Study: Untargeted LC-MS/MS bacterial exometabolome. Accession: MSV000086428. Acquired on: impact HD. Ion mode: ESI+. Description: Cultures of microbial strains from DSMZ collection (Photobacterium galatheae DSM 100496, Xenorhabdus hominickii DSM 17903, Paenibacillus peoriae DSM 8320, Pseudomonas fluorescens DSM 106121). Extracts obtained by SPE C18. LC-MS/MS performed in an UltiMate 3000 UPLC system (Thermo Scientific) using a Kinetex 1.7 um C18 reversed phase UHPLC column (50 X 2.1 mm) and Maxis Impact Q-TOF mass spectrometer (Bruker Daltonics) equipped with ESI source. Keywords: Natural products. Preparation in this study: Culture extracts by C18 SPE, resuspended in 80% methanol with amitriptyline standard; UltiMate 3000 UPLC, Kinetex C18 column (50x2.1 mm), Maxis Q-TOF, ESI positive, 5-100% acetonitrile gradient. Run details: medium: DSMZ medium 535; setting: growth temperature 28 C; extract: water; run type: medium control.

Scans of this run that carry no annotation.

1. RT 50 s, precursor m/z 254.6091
70.0141[44]; 83.0111[48]; 83.9967[302]; 84.0332[131]; 86.0490[106]; 110.0297[999]; 111.0319[70]; 120.0416[481]; 121.0446[57]; 129.0644[126]; 136.0396[107]; 143.0823[77]; 149.0274[38]; 156.0438[48]; 166.0295[111]; 166.0539[102]; 209.0760[84]; 227.0904[228]

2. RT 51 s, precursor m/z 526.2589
86.0494[127]; 110.0297[931]; 111.0326[57]; 156.0437[72]; 166.0298[54]; 169.0308[46]; 181.0795[45]; 187.0437[119]; 209.0779[146]; 227.0909[999]; 228.0940[126]; 391.2001[81]; 409.2119[101]; 419.1964[55]; 437.2073[139]; 508.2482[149]; 509.2509[45]; 526.2596[360]

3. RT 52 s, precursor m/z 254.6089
83.9969[232]; 84.0333[169]; 86.0494[146]; 110.0296[999]; 111.0316[53]; 120.0414[629]; 121.0446[68]; 129.0634[153]; 136.0395[150]; 143.0826[63]; 150.9347[56]; 156.0420[87]; 166.0296[56]; 166.0546[78]; 173.9538[47]; 181.0762[51]; 209.0746[65]; 227.0903[231]

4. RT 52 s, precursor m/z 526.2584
86.0494[130]; 110.0296[913]; 111.0325[62]; 138.0303[45]; 156.0437[70]; 181.0791[49]; 187.0430[97]; 209.0778[147]; 227.0904[999]; 228.0931[119]; 340.1865[46]; 391.1988[88]; 397.2102[51]; 409.2111[104]; 419.1963[52]; 437.2064[137]; 508.2475[139]; 526.2585[369]

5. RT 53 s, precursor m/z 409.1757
126.0163[45]; 132.0436[27]; 136.0395[24]; 144.0449[51]; 146.0254[226]; 147.0292[23]; 159.0590[55]; 183.0840[44]; 188.0424[999]; 189.0459[125]; 205.0713[209]; 206.0744[22]; 225.1000[38]; 229.0952[35]; 245.0923[33]

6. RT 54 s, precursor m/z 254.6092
70.0143[80]; 83.9971[235]; 84.0332[168]; 86.0498[140]; 103.0120[63]; 110.0296[999]; 111.0342[71]; 120.0414[683]; 121.0423[84]; 129.0644[203]; 136.0393[139]; 143.0831[95]; 156.0431[74]; 166.0296[60]; 166.0555[115]; 181.0775[58]; 209.0737[87]; 227.0926[220]

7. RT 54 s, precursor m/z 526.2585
86.0497[146]; 110.0297[900]; 111.0329[56]; 156.0433[79]; 169.0296[58]; 181.0787[52]; 187.0430[120]; 209.0779[147]; 227.0905[999]; 228.0939[98]; 341.2049[52]; 391.1996[84]; 397.2106[60]; 409.2103[115]; 419.1958[54]; 437.2080[135]; 508.2476[164]; 526.2594[366]

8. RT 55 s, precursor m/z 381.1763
86.0495[183]; 110.0293[75]; 114.0501[241]; 120.0409[94]; 128.0690[999]; 129.0694[93]; 136.0394[115]; 146.0266[62]; 148.0259[59]; 164.0757[56]; 188.0428[123]; 212.1020[60]; 215.1145[60]; 216.0990[80]; 219.1093[107]; 230.1160[204]; 261.1245[193]; 297.1283[109]

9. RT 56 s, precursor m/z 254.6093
70.0131[57]; 83.9968[256]; 84.0338[201]; 86.0491[159]; 92.9986[56]; 110.0300[999]; 111.0316[75]; 120.0412[582]; 121.0450[56]; 129.0649[234]; 136.0408[133]; 143.0829[87]; 150.9360[63]; 156.0441[95]; 166.0300[66]; 166.0552[126]; 209.0743[81]; 227.0910[288]

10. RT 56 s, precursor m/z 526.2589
86.0494[122]; 110.0298[875]; 111.0331[58]; 138.0304[46]; 156.0438[87]; 187.0434[112]; 209.0782[142]; 227.0910[999]; 228.0936[120]; 341.2056[49]; 391.1985[88]; 397.2111[62]; 409.2113[92]; 419.1965[56]; 437.2075[139]; 508.2486[142]; 509.2500[51]; 526.2592[376]

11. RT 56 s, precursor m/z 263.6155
83.9970[291]; 86.0494[125]; 102.0119[45]; 110.0297[999]; 111.0327[64]; 138.0302[32]; 141.0307[33]; 143.0826[119]; 156.0438[45]; 166.0300[75]; 181.0798[46]; 209.0785[92]; 223.1317[34]; 227.0910[397]; 228.0932[39]; 234.1012[30]; 245.1188[24]; 251.1298[49]

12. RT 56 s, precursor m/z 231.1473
69.0182[45]; 70.0139[316]; 72.0302[206]; 83.9970[349]; 84.0335[27]; 86.0495[999]; 87.0527[59]; 110.0293[34]; 116.0301[485]; 117.0337[48]; 118.0465[45]; 138.0561[41]; 183.0836[58]

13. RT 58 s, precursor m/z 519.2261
83.9970[155]; 86.0495[214]; 102.0116[270]; 129.0649[87]; 130.0123[164]; 148.0262[262]; 188.0436[123]; 197.1016[414]; 198.1042[59]; 213.0628[70]; 215.1145[999]; 216.1185[118]; 225.0997[118]; 241.0604[382]; 243.1130[303]; 259.0727[679]; 260.0762[82]; 277.0856[114]

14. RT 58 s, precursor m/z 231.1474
69.0187[48]; 70.0138[292]; 71.0175[29]; 72.0302[212]; 83.9966[444]; 84.0333[41]; 84.9988[54]; 86.0496[999]; 87.0522[42]; 110.0296[31]; 116.0301[659]; 117.0336[21]; 118.0447[48]; 138.0566[61]; 155.0859[35]; 183.0828[60]

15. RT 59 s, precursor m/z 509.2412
86.0493[245]; 128.0689[999]; 131.0800[165]; 155.0848[123]; 173.0984[276]; 199.0447[97]; 212.1036[189]; 216.0737[354]; 217.0576[464]; 225.0999[163]; 230.1155[348]; 234.0858[315]; 242.1281[195]; 256.1451[128]; 257.1303[195]; 284.1427[231]; 372.1665[129]; 389.1936[155]

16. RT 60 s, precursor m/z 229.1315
69.0193[33]; 70.0134[404]; 72.0299[228]; 83.9969[569]; 84.0336[38]; 84.9951[34]; 86.0494[868]; 87.0538[41]; 110.0295[48]; 113.0662[58]; 116.0302[999]; 117.0328[66]; 118.0453[56]; 138.0546[112]; 141.0672[107]; 155.0840[42]; 183.0837[126]; 211.0815[29]

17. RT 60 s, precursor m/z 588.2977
187.0795[919]; 188.0820[82]; 198.0605[62]; 202.0560[596]; 203.0575[60]; 257.1040[83]; 259.0846[117]; 268.0738[139]; 275.1172[105]; 285.1019[999]; 286.0958[149]; 303.1142[657]; 304.1110[98]; 356.1807[98]; 357.1664[60]; 384.1779[269]; 385.1741[80]; 402.1896[96]

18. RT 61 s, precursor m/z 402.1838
70.0138[335]; 84.0335[663]; 102.0114[300]; 129.0645[430]; 130.0124[409]; 148.0260[999]; 158.0599[236]; 197.1016[291]; 235.0698[524]; 240.1123[295]; 245.0559[258]; 258.1248[235]; 332.1316[229]; 355.1501[247]; 356.1329[210]; 373.1611[655]; 399.2268[387]; 400.2300[436]

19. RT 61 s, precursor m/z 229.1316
69.0185[60]; 70.0139[440]; 72.0303[213]; 83.9966[518]; 84.0335[50]; 84.9928[63]; 86.0494[770]; 87.0545[25]; 110.0297[44]; 113.0671[63]; 116.0304[999]; 117.0336[30]; 118.0451[37]; 138.0556[98]; 141.0666[85]; 155.0845[55]; 183.0844[151]; 229.1313[29]

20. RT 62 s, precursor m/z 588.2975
174.0571[58]; 187.0794[885]; 188.0824[101]; 198.0607[60]; 202.0559[567]; 203.0592[60]; 257.1051[97]; 259.0834[122]; 268.0733[136]; 275.1167[91]; 285.1019[999]; 286.0925[168]; 303.1142[694]; 304.1117[103]; 356.1809[86]; 384.1778[263]; 385.1691[69]; 402.1897[107]

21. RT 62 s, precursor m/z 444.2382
70.0139[109]; 86.0494[72]; 116.0301[31]; 129.0649[49]; 130.0121[136]; 147.0419[495]; 148.0446[30]; 169.1023[80]; 173.0983[280]; 174.1017[21]; 178.0570[25]; 197.1017[43]; 201.0964[26]; 227.0798[154]; 228.0830[24]; 230.0911[52]; 244.1080[999]; 245.1107[123]

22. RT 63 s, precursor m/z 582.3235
70.0141[29]; 84.0333[82]; 129.0280[47]; 129.0645[999]; 130.0676[79]; 195.0498[32]; 212.0774[32]; 215.1145[485]; 216.1175[61]; 239.1280[26]; 240.0756[47]; 240.1127[203]; 241.1151[29]; 343.2216[90]; 351.1542[90]; 368.1821[78]; 465.2396[80]; 582.3239[539]

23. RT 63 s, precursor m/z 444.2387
70.0139[102]; 86.0494[71]; 116.0300[24]; 129.0648[42]; 130.0123[116]; 147.0419[510]; 148.0454[28]; 169.1026[66]; 173.0983[266]; 174.1017[30]; 178.0571[22]; 197.1014[36]; 201.0970[24]; 227.0798[145]; 228.0825[23]; 230.0908[60]; 244.1080[999]; 245.1111[125]

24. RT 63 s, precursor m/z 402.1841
70.0138[399]; 84.0333[721]; 102.0114[240]; 129.0646[416]; 130.0126[519]; 148.0261[999]; 158.0600[236]; 197.1017[271]; 217.0574[245]; 235.0701[416]; 240.1118[302]; 245.0558[274]; 258.1249[269]; 332.1312[252]; 356.1344[284]; 373.1609[705]; 399.2258[412]; 400.2284[403]

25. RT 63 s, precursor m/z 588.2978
187.0795[903]; 188.0826[76]; 198.0607[63]; 202.0559[567]; 203.0589[54]; 257.1042[105]; 259.0840[119]; 268.0741[134]; 275.1165[118]; 285.1020[999]; 286.0933[162]; 303.1140[697]; 304.1103[106]; 356.1817[76]; 357.1673[61]; 384.1784[261]; 385.1698[76]; 402.1897[103]

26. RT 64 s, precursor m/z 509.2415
86.0494[231]; 128.0691[999]; 129.0699[112]; 131.0809[121]; 155.0848[109]; 173.0981[244]; 212.1033[203]; 216.0731[329]; 217.0577[498]; 225.1001[145]; 230.1155[305]; 234.0861[323]; 242.1282[193]; 257.1294[160]; 270.1263[116]; 284.1429[197]; 372.1670[156]; 389.1933[174]

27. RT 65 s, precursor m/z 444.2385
70.0138[108]; 86.0495[66]; 129.0647[30]; 130.0124[121]; 147.0419[486]; 148.0450[32]; 169.1023[53]; 173.0983[273]; 174.1014[23]; 178.0560[21]; 197.1013[25]; 201.0975[26]; 227.0795[137]; 230.0910[70]; 244.1080[999]; 245.1109[113]

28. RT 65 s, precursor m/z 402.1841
70.0137[428]; 83.9968[244]; 84.0333[602]; 102.0118[245]; 129.0644[388]; 130.0122[437]; 148.0262[999]; 197.1015[241]; 217.0583[257]; 235.0697[492]; 240.1126[348]; 258.1258[267]; 332.1320[221]; 355.1491[253]; 356.1357[231]; 373.1606[695]; 399.2266[294]; 400.2288[348]

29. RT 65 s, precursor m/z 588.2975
187.0796[857]; 188.0817[90]; 198.0610[58]; 202.0560[605]; 203.0590[57]; 257.1034[92]; 259.0836[104]; 268.0739[122]; 275.1165[104]; 285.1022[999]; 286.0922[172]; 303.1139[686]; 304.1123[107]; 356.1812[78]; 357.1661[63]; 384.1780[253]; 385.1680[80]; 402.1899[93]

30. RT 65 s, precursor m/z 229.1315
69.0189[38]; 70.0139[316]; 72.0298[379]; 83.9969[323]; 84.0335[39]; 84.9947[27]; 86.0491[739]; 87.0518[27]; 110.0302[35]; 113.0663[37]; 116.0305[999]; 117.0340[67]; 118.0459[38]; 132.0642[31]; 138.0551[53]; 141.0672[68]; 155.0849[39]; 183.0847[114]

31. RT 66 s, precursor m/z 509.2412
86.0499[268]; 128.0691[999]; 129.0691[121]; 155.0844[117]; 173.0981[206]; 183.0842[143]; 212.1029[182]; 216.0734[274]; 217.0578[432]; 230.1161[302]; 234.0865[279]; 242.1287[151]; 257.1310[140]; 270.1275[151]; 284.1432[164]; 296.1085[99]; 372.1672[162]; 389.1925[196]

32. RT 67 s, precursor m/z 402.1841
70.0138[343]; 83.9972[216]; 84.0332[661]; 102.0119[258]; 129.0646[402]; 130.0122[486]; 148.0262[999]; 157.0646[236]; 217.0574[233]; 235.0700[504]; 240.1125[305]; 245.0553[236]; 258.1251[258]; 332.1306[253]; 355.1486[207]; 356.1336[265]; 373.1607[691]; 400.2292[245]

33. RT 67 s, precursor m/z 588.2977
187.0798[908]; 188.0828[93]; 198.0605[59]; 202.0558[563]; 257.1035[89]; 259.0839[120]; 268.0743[129]; 275.1163[102]; 285.1021[999]; 286.0916[185]; 303.1146[680]; 304.1112[103]; 356.1821[77]; 357.1679[61]; 374.1930[55]; 384.1784[276]; 385.1728[77]; 402.1902[105]

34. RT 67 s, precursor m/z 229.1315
69.0191[33]; 70.0136[343]; 72.0299[306]; 83.9970[165]; 84.0323[21]; 84.9946[32]; 86.0494[662]; 87.0532[27]; 110.0294[47]; 113.0669[32]; 116.0301[999]; 117.0327[31]; 132.0649[28]; 138.0552[54]; 141.0656[41]; 183.0833[44]

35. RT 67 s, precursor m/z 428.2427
70.0138[102]; 86.0494[65]; 130.0124[141]; 147.0421[518]; 148.0450[34]; 157.1007[148]; 183.1202[24]; 227.0796[125]; 244.1081[999]; 245.1115[122]

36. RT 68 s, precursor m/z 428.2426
70.0138[95]; 86.0494[88]; 130.0124[152]; 147.0420[517]; 148.0453[34]; 157.1010[140]; 185.0999[20]; 227.0793[117]; 244.1080[999]; 245.1115[129]

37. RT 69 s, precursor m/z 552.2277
70.0139[70]; 136.0392[800]; 137.0424[71]; 159.0438[109]; 187.0433[79]; 203.0766[999]; 204.0795[111]; 233.1068[21]; 366.1559[54]

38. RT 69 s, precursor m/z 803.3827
84.0333[74]; 129.0659[49]; 187.0799[41]; 240.1113[40]; 244.1077[491]; 245.1113[76]; 258.1239[51]; 332.1324[281]; 333.1334[40]; 355.1505[54]; 373.1610[151]; 444.2378[306]; 445.2379[71]; 454.2223[46]; 472.2355[432]; 473.2367[126]; 582.3246[44]; 803.3834[999]

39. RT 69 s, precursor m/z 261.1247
70.0133[46]; 83.0129[51]; 83.9967[331]; 84.0334[90]; 86.0494[330]; 92.9990[66]; 98.9314[59]; 102.0114[41]; 110.0296[999]; 111.0327[41]; 116.9451[46]; 129.0647[43]; 130.0127[44]; 143.0830[58]; 159.0587[45]; 167.0509[68]; 195.0491[70]; 227.0901[129]

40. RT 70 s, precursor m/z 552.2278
70.0137[51]; 136.0393[744]; 137.0431[74]; 159.0440[117]; 187.0430[67]; 203.0767[999]; 204.0796[92]; 233.1067[21]; 366.1543[49]

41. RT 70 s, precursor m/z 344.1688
70.0140[481]; 72.0304[432]; 83.9970[395]; 84.0332[180]; 86.0496[319]; 102.0116[466]; 110.0301[514]; 116.0306[726]; 129.0649[339]; 138.0551[203]; 156.0695[177]; 157.0648[180]; 183.0841[836]; 199.0809[434]; 201.0977[999]; 227.0822[456]; 229.0954[389]; 239.1174[149]

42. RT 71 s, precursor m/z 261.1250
83.0127[62]; 83.9970[365]; 84.0338[67]; 86.0493[370]; 92.9998[51]; 98.9315[83]; 110.0296[999]; 111.0334[55]; 116.9455[38]; 129.0640[50]; 130.0128[49]; 134.9600[40]; 143.0832[70]; 148.0261[38]; 156.0435[44]; 167.0501[81]; 195.0502[71]; 227.0912[139]

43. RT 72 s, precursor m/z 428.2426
70.0139[116]; 86.0495[89]; 130.0122[155]; 147.0419[546]; 148.0448[35]; 157.1007[148]; 227.0795[120]; 244.1080[999]; 245.1106[118]

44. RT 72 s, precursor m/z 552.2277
70.0143[56]; 136.0392[742]; 137.0424[65]; 159.0438[104]; 187.0429[72]; 203.0765[999]; 204.0796[93]; 366.1546[54]

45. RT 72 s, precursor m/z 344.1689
70.0139[538]; 72.0301[421]; 83.9968[406]; 84.0327[267]; 86.0493[350]; 102.0115[579]; 110.0293[639]; 116.0302[999]; 129.0641[311]; 156.0678[158]; 157.0647[288]; 173.0989[200]; 183.0834[734]; 199.0810[600]; 201.0971[869]; 227.0806[675]; 229.0957[518]; 239.1177[161]

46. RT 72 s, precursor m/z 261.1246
70.0136[40]; 83.0122[71]; 83.9969[388]; 84.0330[99]; 86.0496[338]; 93.0000[55]; 98.9317[79]; 102.0120[60]; 110.0297[999]; 111.0326[46]; 116.9461[50]; 129.0642[54]; 130.0125[56]; 134.9594[48]; 143.0822[50]; 167.0500[46]; 195.0494[48]; 227.0912[116]

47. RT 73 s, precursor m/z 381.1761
83.9966[333]; 84.9816[162]; 86.0499[362]; 102.0119[722]; 110.0294[244]; 120.0415[459]; 129.0643[335]; 132.0648[999]; 136.0394[793]; 156.0429[177]; 173.0983[621]; 197.1020[314]; 201.0967[243]; 215.1150[234]; 219.1100[691]; 243.1133[224]; 261.1252[310]; 297.1288[257]

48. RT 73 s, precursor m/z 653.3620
84.0331[61]; 129.0273[54]; 129.0645[999]; 169.1028[256]; 197.1017[288]; 240.0763[68]; 240.1122[158]; 244.1085[324]; 286.1589[571]; 287.1638[84]; 351.1554[123]; 368.1815[142]; 414.2650[91]; 465.2394[177]; 536.3158[123]; 564.3115[261]; 565.3172[90]; 653.3630[990]

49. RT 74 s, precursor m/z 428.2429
70.0139[120]; 86.0495[90]; 130.0122[153]; 147.0420[547]; 148.0450[33]; 157.1009[145]; 227.0799[124]; 244.1079[999]; 245.1111[120]

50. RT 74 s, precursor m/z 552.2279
70.0139[58]; 136.0395[743]; 137.0426[74]; 159.0443[118]; 187.0431[84]; 203.0767[999]; 204.0792[96]; 261.1040[21]; 350.1239[20]; 366.1550[50]

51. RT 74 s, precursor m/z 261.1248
70.0142[36]; 83.0124[69]; 83.9969[338]; 84.0332[69]; 86.0496[388]; 93.0002[39]; 98.9315[77]; 102.0112[43]; 110.0296[999]; 111.0335[54]; 116.9455[48]; 129.0648[43]; 130.0126[41]; 134.9594[38]; 143.0825[35]; 167.0498[50]; 195.0491[45]; 227.0914[108]

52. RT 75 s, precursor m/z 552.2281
70.0140[73]; 136.0392[829]; 137.0431[81]; 159.0438[117]; 187.0432[73]; 203.0765[999]; 204.0799[102]; 366.1544[50]

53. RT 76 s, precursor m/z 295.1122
83.9969[150]; 86.0488[59]; 103.0111[87]; 107.0073[28]; 110.0300[28]; 120.0413[999]; 121.0448[92]; 123.0045[20]; 129.0649[21]; 130.0125[53]; 131.0122[54]; 136.0392[89]; 149.0260[26]; 165.0234[44]; 166.0549[88]; 186.0623[110]; 232.0743[61]

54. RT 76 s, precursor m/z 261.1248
83.0128[49]; 83.9966[305]; 84.0332[76]; 86.0496[372]; 93.0002[52]; 98.9316[63]; 102.0116[54]; 110.0299[999]; 116.9459[50]; 130.0125[41]; 134.9602[40]; 143.0836[59]; 146.0253[45]; 156.0427[39]; 166.0322[33]; 188.0422[40]; 209.0786[39]; 227.0911[112]

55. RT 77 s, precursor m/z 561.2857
72.0300[142]; 86.0500[159]; 169.0659[181]; 197.0652[204]; 214.0942[999]; 215.0782[145]; 215.1131[222]; 216.0743[163]; 219.1096[191]; 244.0715[599]; 244.1094[150]; 245.0562[292]; 316.1362[133]; 326.1217[239]; 343.1487[941]; 344.1446[193]; 358.1551[132]; 411.2173[166]

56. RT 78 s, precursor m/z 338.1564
70.0136[91]; 83.9968[435]; 86.0494[169]; 102.0112[326]; 112.0454[216]; 120.0412[135]; 130.0126[494]; 148.0265[436]; 157.0753[156]; 199.0811[162]; 227.0793[151]; 241.0616[156]; 241.1083[452]; 258.1358[572]; 259.0728[91]; 269.1045[140]; 286.1342[999]; 287.1361[147]

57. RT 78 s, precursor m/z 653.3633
84.0333[79]; 129.0643[934]; 130.0667[73]; 169.1028[264]; 197.1018[285]; 240.1121[145]; 244.1074[225]; 286.1588[558]; 287.1623[77]; 325.2095[67]; 351.1553[102]; 368.1808[127]; 414.2637[114]; 465.2409[163]; 536.3178[128]; 564.3130[229]; 565.3166[82]; 653.3638[999]

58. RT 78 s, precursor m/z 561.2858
86.0497[168]; 169.0664[147]; 186.0958[152]; 197.0653[220]; 214.0936[999]; 215.0788[185]; 215.1124[202]; 216.0743[165]; 217.0582[143]; 219.1095[144]; 244.0710[573]; 245.0564[281]; 326.1219[231]; 331.1488[147]; 343.1489[906]; 344.1470[183]; 357.1648[141]; 411.2163[148]

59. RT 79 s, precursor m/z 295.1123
83.9969[140]; 86.0494[38]; 103.0113[96]; 107.0074[34]; 120.0413[999]; 121.0449[94]; 130.0127[60]; 131.0121[56]; 136.0398[32]; 149.0254[35]; 165.0248[21]; 166.0554[100]; 186.0635[104]; 219.1369[28]; 232.0736[51]

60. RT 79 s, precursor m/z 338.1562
83.9969[446]; 86.0491[171]; 102.0117[353]; 112.0455[151]; 120.0407[116]; 129.0650[117]; 130.0124[428]; 148.0259[389]; 157.0751[150]; 199.0808[180]; 227.0804[128]; 241.0596[213]; 241.1082[459]; 258.1359[591]; 259.1397[83]; 269.1059[184]; 286.1339[999]; 287.1363[139]

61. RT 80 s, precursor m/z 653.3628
84.0335[93]; 129.0646[981]; 130.0676[58]; 169.1025[244]; 197.1021[257]; 240.1119[117]; 244.1077[180]; 286.1590[516]; 287.1628[95]; 325.2088[66]; 351.1538[115]; 368.1832[102]; 414.2634[105]; 465.2414[157]; 536.3177[109]; 564.3120[253]; 565.3124[77]; 653.3629[999]

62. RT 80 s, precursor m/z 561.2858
86.0494[196]; 186.0954[146]; 197.0653[181]; 214.0936[999]; 215.0801[141]; 215.1141[285]; 216.0742[235]; 217.0573[142]; 219.1103[190]; 244.0713[485]; 244.1090[152]; 245.0555[365]; 326.1211[261]; 331.1488[182]; 343.1484[996]; 344.1436[196]; 357.1669[169]; 411.2154[146]

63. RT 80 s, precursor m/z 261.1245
70.0130[56]; 83.0125[55]; 83.9968[343]; 84.0329[78]; 86.0495[460]; 92.9997[55]; 98.9315[169]; 102.0112[70]; 110.0297[999]; 111.0325[56]; 116.9462[98]; 134.9608[73]; 143.0829[61]; 146.0252[92]; 159.0591[64]; 170.0294[59]; 188.0426[110]; 227.0900[138]

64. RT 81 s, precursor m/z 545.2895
70.0133[85]; 119.0416[247]; 129.0645[64]; 171.0819[55]; 185.0635[60]; 195.0494[132]; 199.0802[79]; 202.0925[94]; 203.0759[58]; 213.0621[125]; 215.1145[999]; 216.1168[117]; 230.0906[855]; 231.0929[96]; 298.1601[58]; 316.1720[199]; 331.1472[183]; 332.1345[100]

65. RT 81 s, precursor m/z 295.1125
83.9969[162]; 86.0495[43]; 103.0111[83]; 107.0067[28]; 120.0412[999]; 121.0444[79]; 130.0118[55]; 131.0123[50]; 136.0399[40]; 149.0256[26]; 166.0555[87]; 186.0625[106]; 232.0743[61]

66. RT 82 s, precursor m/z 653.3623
84.0333[81]; 129.0645[939]; 169.1022[274]; 197.1018[294]; 240.0762[63]; 240.1122[159]; 244.1083[154]; 286.1582[554]; 287.1631[87]; 325.2094[83]; 351.1527[99]; 368.1819[130]; 414.2625[123]; 465.2396[160]; 536.3157[120]; 564.3122[244]; 565.3141[93]; 653.3629[999]

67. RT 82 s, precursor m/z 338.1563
70.0142[97]; 83.9970[419]; 86.0494[171]; 102.0115[330]; 112.0458[182]; 120.0407[102]; 129.0642[123]; 130.0124[492]; 148.0262[353]; 157.0753[209]; 199.0807[197]; 227.0796[114]; 241.0601[199]; 241.1080[423]; 258.1358[552]; 269.1050[186]; 286.1335[999]; 287.1369[131]

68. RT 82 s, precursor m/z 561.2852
72.0301[168]; 86.0497[185]; 186.0953[174]; 197.0653[239]; 214.0939[999]; 215.0788[229]; 215.1131[278]; 216.0740[226]; 217.0579[196]; 219.1097[189]; 227.0903[171]; 244.0717[588]; 244.1090[173]; 245.0562[330]; 326.1203[266]; 331.1484[264]; 343.1488[951]; 344.1394[230]

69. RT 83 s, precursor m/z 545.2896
70.0139[101]; 74.0099[56]; 119.0418[246]; 129.0637[62]; 171.0820[54]; 195.0488[108]; 199.0804[80]; 202.0928[92]; 203.0768[50]; 213.0626[111]; 215.1143[999]; 216.1177[117]; 230.0905[835]; 231.0934[88]; 298.1599[60]; 316.1721[223]; 331.1472[191]; 332.1360[68]

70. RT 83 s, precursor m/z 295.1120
83.9968[148]; 86.0495[28]; 103.0112[64]; 107.0071[32]; 110.0296[31]; 120.0412[999]; 121.0443[74]; 129.0640[22]; 130.0125[44]; 131.0121[49]; 136.0393[92]; 149.0249[28]; 166.0552[82]; 186.0626[101]; 232.0737[50]; 278.0853[22]

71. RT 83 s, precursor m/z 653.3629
84.0327[70]; 129.0643[979]; 130.0683[72]; 169.1022[286]; 189.0952[64]; 197.1016[303]; 240.1122[173]; 244.1072[128]; 286.1586[602]; 287.1615[108]; 351.1545[108]; 368.1804[126]; 414.2621[116]; 465.2386[164]; 536.3170[120]; 564.3121[243]; 565.3134[91]; 653.3625[999]

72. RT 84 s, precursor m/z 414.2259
70.0137[124]; 83.9971[41]; 86.0492[126]; 110.0295[26]; 129.0649[40]; 130.0117[180]; 136.0389[31]; 143.0824[221]; 147.0417[588]; 148.0455[50]; 156.0432[26]; 157.1006[24]; 178.0570[21]; 198.0976[20]; 227.0789[142]; 244.1076[999]; 245.1111[119]

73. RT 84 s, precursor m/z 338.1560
70.0135[109]; 83.9969[463]; 86.0491[174]; 102.0116[406]; 112.0466[171]; 120.0412[95]; 129.0647[125]; 130.0117[497]; 148.0265[406]; 157.0759[239]; 199.0803[180]; 227.0799[135]; 241.0596[226]; 241.1071[518]; 258.1357[583]; 269.1065[173]; 286.1339[999]; 287.1376[162]

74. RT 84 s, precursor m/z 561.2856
86.0490[175]; 197.0652[259]; 197.1012[147]; 201.0970[152]; 214.0936[989]; 215.0793[209]; 215.1135[271]; 216.0739[209]; 217.0569[222]; 219.1100[221]; 244.0712[569]; 244.1075[150]; 245.0551[353]; 326.1207[232]; 331.1478[261]; 343.1487[999]; 344.1410[206]; 411.2159[178]
